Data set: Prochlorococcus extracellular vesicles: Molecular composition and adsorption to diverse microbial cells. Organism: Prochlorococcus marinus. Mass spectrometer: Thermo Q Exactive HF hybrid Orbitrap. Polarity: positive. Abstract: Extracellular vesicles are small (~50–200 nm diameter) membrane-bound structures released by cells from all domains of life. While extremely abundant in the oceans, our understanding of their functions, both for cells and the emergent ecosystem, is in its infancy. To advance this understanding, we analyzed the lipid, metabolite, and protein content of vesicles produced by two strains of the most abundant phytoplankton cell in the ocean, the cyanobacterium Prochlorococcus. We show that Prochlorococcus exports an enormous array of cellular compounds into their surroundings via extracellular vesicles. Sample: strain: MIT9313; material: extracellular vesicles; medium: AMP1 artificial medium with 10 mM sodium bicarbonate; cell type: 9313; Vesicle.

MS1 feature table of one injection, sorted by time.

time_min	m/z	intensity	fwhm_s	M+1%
10.50	310.862	7.6e4	6	-
10.50	163.030	6.2e4	8	-
10.50	311.817	6.2e4	7	-
10.50	298.879	5.8e4	6	-
10.50	161.014	5.8e4	14	-
10.50	313.814	5.5e4	4	-
10.50	203.043	5.2e4	13	-
10.51	165.132	3.4e5	33	-
10.51	257.990	2.9e5	8	23
10.51	186.028	2.7e5	17	-
10.51	185.031	1.8e5	15	-
10.51	202.040	1.1e5	27	-
10.51	261.984	9.1e4	7	-
10.51	159.017	8.9e4	13	-
10.51	80.948	8.9e4	14	-
10.51	273.967	8.0e4	9	-
10.51	215.897	7.3e4	7	-
10.51	216.940	7.1e4	9	-
10.51	245.186	6.8e4	115	-
10.51	177.965	6.3e4	5	-
10.51	203.036	5.5e4	30	-
10.51	232.941	5.2e4	6	-
10.51	218.960	4.7e4	4	-
10.51	308.866	4.0e4	4	-
10.53	223.116	3.7e5	751	-
10.53	234.077	1.9e5	58	-
10.53	266.223	1.4e5	255	-
10.53	241.025	1.1e5	12	-
10.53	256.987	1.0e5	9	-
10.53	258.984	7.0e4	8	-
10.53	276.919	5.6e4	5	-
10.53	275.964	5.4e4	11	-
10.53	274.922	5.3e4	4	-
10.53	143.118	5.0e4	25	-
10.53	306.030	4.2e4	21	-
10.54	242.021	3.0e5	16	19
10.54	256.955	8.1e4	12	-
10.54	251.991	5.6e4	21	-
10.54	286.977	4.9e4	10	-
10.54	258.952	4.7e4	9	-
10.56	198.997	2.5e5	12	-
10.56	235.143	1.2e5	13	-
10.56	256.001	8.4e4	15	-
10.56	182.996	7.2e4	12	-
10.56	126.077	7.1e4	20	-
10.56	257.950	6.7e4	11	-
10.56	123.055	5.7e4	11	-
10.56	162.103	4.6e4	162	-
10.56	244.984	4.3e4	10	-
10.56	130.065	4.2e4	20	-
10.57	115.123	4.1e5	18	-
10.57	101.108	3.8e5	107	-
10.57	178.123	3.8e5	27	13
10.57	391.094	1.8e5	95	-
10.57	200.994	1.5e5	13	-
10.57	113.082	9.1e4	167	-
10.57	381.110	8.4e4	53	-
10.57	242.987	7.9e4	14	-
10.57	242.039	4.1e4	12	-
10.59	240.023	5.6e5	20	-
10.59	224.128	2.3e5	326	14
10.59	214.974	1.6e5	14	-
10.59	255.953	1.0e5	10	-
10.59	230.140	8.6e4	170	-
10.59	216.972	8.4e4	13	-
10.59	199.998	7.4e4	11	-
10.59	271.931	4.7e4	9	-
10.59	185.077	4.4e4	63	-
10.59	124.076	4.4e4	4	-
10.59	144.102	3.9e4	97	-
10.61	148.097	1.6e5	431	-
10.61	180.999	1.6e5	17	-
10.61	240.986	1.1e5	29	-
10.61	193.057	1.1e5	162	-
10.61	104.082	5.5e4	191	-
10.61	211.050	4.1e4	7	-
10.61	163.075	4.0e4	23	-
10.61	270.148	3.9e4	13	-
10.62	195.121	1.9e5	216	-
10.62	165.063	1.7e5	24	-
10.62	123.092	6.6e4	189	-
10.62	195.032	6.1e4	33	-
10.62	166.134	5.2e4	13	-
10.64	170.129	7.3e4	173	-
10.64	152.039	6.8e4	158	-
10.64	254.967	6.4e4	30	-
10.64	115.060	6.0e4	51	-
10.64	250.051	5.1e4	12	-
10.66	309.041	2.3e5	63	-
10.66	183.160	1.8e5	25	-
10.66	187.144	6.8e4	51	-
10.66	350.017	5.8e4	30	-
10.66	156.042	5.8e4	59	-
10.66	679.205	4.2e4	13	-
10.67	225.030	3.9e4	17	-
10.69	142.111	5.5e5	217	-
10.71	449.147	2.8e5	62	12
10.71	193.134	5.4e4	64	-
10.71	185.026	4.9e4	141	-
10.71	150.112	4.6e4	123	-
10.71	208.133	4.1e4	21	-
10.72	186.124	6.9e4	91	-
10.72	181.052	6.7e4	158	-
10.72	200.176	6.1e4	29	-
10.74	367.094	5.6e5	58	-
10.74	275.091	2.5e5	68	-
10.74	209.052	1.9e5	155	-
10.74	194.059	1.8e5	161	-
10.74	208.039	1.5e5	161	-
10.74	193.063	1.3e5	161	-
10.74	83.015	5.5e4	155	-
10.74	207.059	4.4e4	18	-
10.75	167.013	1.7e5	160	-
10.75	143.120	7.2e4	175	-
10.75	171.074	6.0e4	5	-
10.75	169.097	4.7e4	141	-
10.75	456.959	4.2e4	24	-
10.77	130.047	3.7e5	8	-
10.77	354.051	5.1e4	73	-
10.77	167.061	4.4e4	14	-
10.77	154.005	4.0e4	20	-
10.78	165.064	1.9e5	17	-
10.78	333.081	6.6e4	28	-
10.78	100.025	4.3e4	36	-
10.80	234.070	1.2e5	8	-
10.80	189.062	8.6e4	160	-
10.80	274.057	7.6e4	29	-
10.80	226.103	7.2e4	38	-
10.80	168.025	5.6e4	101	-
10.80	209.026	4.4e4	36	-
10.80	218.955	4.0e4	19	-
10.82	179.054	4.8e5	165	-
10.82	152.036	1.6e5	161	-
10.82	123.055	4.9e4	12	-
10.83	175.108	4.1e4	7	-
10.85	200.042	3.4e5	159	-
10.85	119.082	2.8e5	7	-
10.85	241.019	2.6e5	32	-
10.85	138.027	1.1e5	161	-
10.85	295.978	5.4e4	23	-
10.85	276.093	5.1e4	57	-
10.85	282.030	5.0e4	53	-
10.85	158.015	5.0e4	35	-
10.85	255.962	4.5e4	22	-
10.86	153.033	2.0e5	161	-
10.86	394.007	7.8e4	32	-
10.86	126.042	7.6e4	158	-
10.86	266.084	4.5e4	35	-
10.86	289.958	4.5e4	7	-
10.86	110.009	4.3e4	33	-
10.86	224.073	4.1e4	20	-
10.88	610.184	1.2e5	10	60
10.88	199.180	8.0e4	34	-
10.88	254.999	6.0e4	29	-
10.88	279.001	5.9e4	32	-
10.88	155.118	4.7e4	215	-
10.88	225.196	4.6e4	183	-
10.88	321.957	4.4e4	13	-
10.88	103.051	4.0e4	13	-
10.90	536.166	3.3e5	33	52
10.90	227.018	1.6e5	150	-
10.90	85.040	1.5e5	194	-
10.90	437.997	1.1e5	32	-
10.90	83.086	8.7e4	22	-
10.90	140.004	8.1e4	33	-
10.90	396.970	6.4e4	34	-
10.90	167.154	6.1e4	186	-
10.90	199.119	5.4e4	55	-
10.90	156.991	5.3e4	149	-
10.90	159.113	4.5e4	89	-
10.90	187.126	4.2e4	11	-
10.91	167.061	4.9e4	15	-
10.91	277.088	4.3e4	36	-
10.93	183.029	5.6e5	151	-
10.93	82.014	3.2e5	165	-
10.93	105.043	1.3e5	132	-
10.93	498.951	6.4e4	29	-
10.93	164.034	5.3e4	30	-
10.93	500.949	4.8e4	25	-
10.93	193.065	4.7e4	9	-
10.93	261.946	4.6e4	25	-
10.93	346.950	4.3e4	14	-
10.94	225.021	4.8e5	151	-
10.94	201.039	3.9e5	155	-
10.94	94.546	1.6e5	40	-
10.94	259.008	1.0e5	98	-
10.94	233.980	9.5e4	27	-
10.94	271.008	8.6e4	29	-
10.94	240.998	7.8e4	28	-
10.94	439.995	5.6e4	18	-
10.94	102.075	4.7e4	64	-
10.94	410.971	4.6e4	28	-
10.94	523.896	4.6e4	26	-
10.94	242.999	4.3e4	20	-
10.96	183.073	1.3e5	156	-
10.96	352.980	7.7e4	32	-
10.98	147.113	7.8e4	80	-
10.98	163.123	5.0e4	154	-
10.99	169.108	5.6e4	183	-
10.99	394.353	4.1e4	29	-
